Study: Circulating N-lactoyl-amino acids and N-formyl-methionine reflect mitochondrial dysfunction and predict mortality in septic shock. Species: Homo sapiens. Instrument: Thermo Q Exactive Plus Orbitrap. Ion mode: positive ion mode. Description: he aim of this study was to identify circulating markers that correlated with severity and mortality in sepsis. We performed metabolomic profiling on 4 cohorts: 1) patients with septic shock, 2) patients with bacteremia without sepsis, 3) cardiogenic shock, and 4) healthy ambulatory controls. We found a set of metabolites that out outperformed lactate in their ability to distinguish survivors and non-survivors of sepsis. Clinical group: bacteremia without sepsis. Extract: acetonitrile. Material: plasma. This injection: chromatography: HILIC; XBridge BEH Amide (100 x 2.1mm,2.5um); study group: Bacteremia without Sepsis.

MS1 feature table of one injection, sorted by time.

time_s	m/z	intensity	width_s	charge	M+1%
345	225.157	1.2e6	6	-	-
345	84.081	1.1e6	9	-	-
345	391.980	1.1e6	6	-	-
345	535.497	9.9e5	5	-	-
345	366.012	8.9e5	7	-	-
345	307.971	8.6e5	5	-	-
345	637.989	8.2e5	6	-	-
345	202.006	7.8e5	5	-	-
345	186.984	7.6e5	8	-	-
345	576.498	6.8e5	6	-	-
345	555.986	6.7e5	7	-	-
345	694.025	6.3e5	5	-	-
345	269.022	6.1e5	36	-	-
345	473.984	5.9e5	6	-	-
345	78.046	5.9e5	6	-	-
345	896.503	5.6e5	11	-	-
345	547.476	5.5e5	5	-	-
345	711.486	4.7e5	7	-	-
345	588.478	4.6e5	5	-	-
345	780.983	4.6e5	7	-	-
345	858.992	4.3e5	8	-	-
345	815.000	4.3e5	8	-	-
345	553.979	4.1e5	5	-	-
345	575.494	4.1e5	5	-	-
345	206.076	3.8e5	7	-	-
345	301.990	3.8e5	5	-	-
345	670.483	3.1e5	6	-	-
345	105.582	2.9e5	25	-	-
345	186.978	2.6e5	14	-	-
345	104.408	2.4e5	29	-	-
345	452.085	2.3e5	7	-	-
345	340.047	1.9e5	6	-	-
346	696.031	9.8e5	6	-	-
346	778.033	6.2e5	6	-	-
346	241.999	5.7e5	7	-	-
346	860.036	4.1e5	5	-	-
346	884.521	3.7e5	13	-	-
346	699.504	3.5e5	6	-	-
346	534.494	3.2e5	5	-	-
346	506.476	3.1e5	5	-	-
346	370.082	3.0e5	7	-	-
346	635.982	2.9e5	8	-	-
346	87.217	2.4e5	8	-	-
346	184.090	2.3e5	9	-	-
348	104.987	1.2e6	13	-	-
348	75.444	1.2e6	6	-	-
348	268.849	7.1e5	11	-	-
348	500.992	6.4e5	18	-	-
348	104.980	6.2e5	9	-	-
348	937.504	4.6e5	9	-	-
348	978.506	3.6e5	8	-	-
348	186.908	3.5e5	15	-	-
348	868.989	3.1e5	14	-	-
348	682.462	3.1e5	5	-	-
349	228.022	1.0e6	34	-	-
349	336.986	8.8e5	21	-	-
349	486.488	8.2e5	15	-	-
349	867.481	8.0e5	13	-	-
349	855.502	7.8e5	13	-	-
349	84.556	6.3e5	15	-	-
349	761.518	5.7e5	18	-	-
349	720.516	5.7e5	9	-	-
349	679.515	5.5e5	16	-	-
349	93.667	4.3e5	7	-	-
349	556.008	3.5e5	7	-	-
349	128.946	2.9e5	28	-	-
349	584.984	2.4e5	9	-	-
349	193.146	2.3e5	9	-	-
350	744.477	1.3e6	10	-	-
350	896.001	1.2e6	10	1	26
350	638.012	1.2e6	10	2	62
350	907.983	1.1e6	13	2	55
350	773.499	8.9e5	11	-	-
350	418.989	8.4e5	21	-	-
350	814.500	7.8e5	11	-	-
350	884.024	6.5e5	9	1	42
350	989.984	6.4e5	8	-	-
350	698.981	5.9e5	11	-	-
350	78.107	5.4e5	10	-	-
350	744.978	4.9e5	13	-	-
350	843.521	4.8e5	8	-	-
350	498.970	4.7e5	18	-	-
350	87.218	3.8e5	16	-	-
350	674.956	3.3e5	20	-	-
350	990.486	2.7e5	10	-	-
350	87.749	2.7e5	32	-	-
350	444.985	2.7e5	14	-	-
350	108.249	2.5e5	31	-	-
350	810.917	2.3e5	7	-	-
350	96.329	2.0e5	15	-	-
351	87.977	1.1e6	36	-	-
351	937.003	1.0e6	10	-	-
351	785.479	9.7e5	10	-	-
351	826.481	8.1e5	18	-	-
351	802.519	5.7e5	13	-	-
351	949.485	5.2e5	8	-	-
351	664.997	5.1e5	11	-	-
351	447.108	4.9e5	5	-	-
351	786.985	4.6e5	18	-	-
351	925.524	3.4e5	10	-	-
